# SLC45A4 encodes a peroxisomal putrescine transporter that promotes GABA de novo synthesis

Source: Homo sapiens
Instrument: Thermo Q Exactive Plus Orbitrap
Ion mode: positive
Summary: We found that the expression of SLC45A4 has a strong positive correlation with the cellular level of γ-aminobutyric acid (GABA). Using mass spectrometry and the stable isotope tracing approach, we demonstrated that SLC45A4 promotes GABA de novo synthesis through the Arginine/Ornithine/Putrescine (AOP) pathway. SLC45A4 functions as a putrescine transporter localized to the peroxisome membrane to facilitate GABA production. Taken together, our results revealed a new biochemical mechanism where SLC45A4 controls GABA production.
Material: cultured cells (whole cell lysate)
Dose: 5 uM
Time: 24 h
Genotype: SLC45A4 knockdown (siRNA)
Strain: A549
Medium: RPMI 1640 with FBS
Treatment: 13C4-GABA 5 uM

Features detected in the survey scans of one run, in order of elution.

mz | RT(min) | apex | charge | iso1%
533.349 | 1.24 | 6.9e4 | - | -
368.315 | 1.24 | 5.2e4 | - | -
415.219 | 1.24 | 5.1e4 | - | -
181.158 | 1.24 | 4.8e4 | - | -
465.126 | 1.24 | 4.7e4 | - | -
165.001 | 1.24 | 4.6e4 | - | -
170.154 | 1.24 | 4.0e4 | - | -
172.133 | 1.24 | 3.8e4 | - | -
768.536 | 1.25 | 1.5e5 | - | -
256.227 | 1.25 | 5.4e4 | - | -
480.244 | 1.25 | 5.3e4 | - | -
325.158 | 1.25 | 5.1e4 | - | -
270.278 | 1.25 | 4.0e4 | - | -
386.326 | 1.25 | 3.9e4 | - | -
423.323 | 1.25 | 9.6e4 | - | -
329.153 | 1.25 | 9.4e4 | - | -
606.237 | 1.25 | 8.9e4 | - | -
758.220 | 1.25 | 8.3e4 | - | -
773.492 | 1.25 | 6.5e4 | - | -
392.312 | 1.25 | 4.9e4 | - | -
352.305 | 1.25 | 4.6e4 | - | -
306.300 | 1.25 | 4.2e4 | - | -
412.389 | 1.25 | 4.2e4 | - | -
400.247 | 1.25 | 4.2e4 | - | -
310.158 | 1.25 | 4.1e4 | - | -
130.086 | 1.25 | 4.0e4 | - | -
210.157 | 1.26 | 4.8e4 | - | -
350.326 | 1.26 | 4.0e4 | - | -
414.215 | 1.26 | 2.1e5 | - | -
634.269 | 1.26 | 4.2e4 | - | -
432.237 | 1.27 | 9.1e4 | - | -
286.948 | 1.27 | 4.8e4 | - | -
250.177 | 1.28 | 1.3e5 | - | -
431.094 | 1.28 | 9.7e4 | - | -
463.328 | 1.28 | 5.2e4 | - | -
326.377 | 1.28 | 4.4e4 | - | -
404.206 | 1.28 | 9.0e4 | - | -
267.171 | 1.28 | 4.0e4 | - | -
360.362 | 1.29 | 1.1e5 | - | -
445.232 | 1.29 | 5.5e4 | - | -
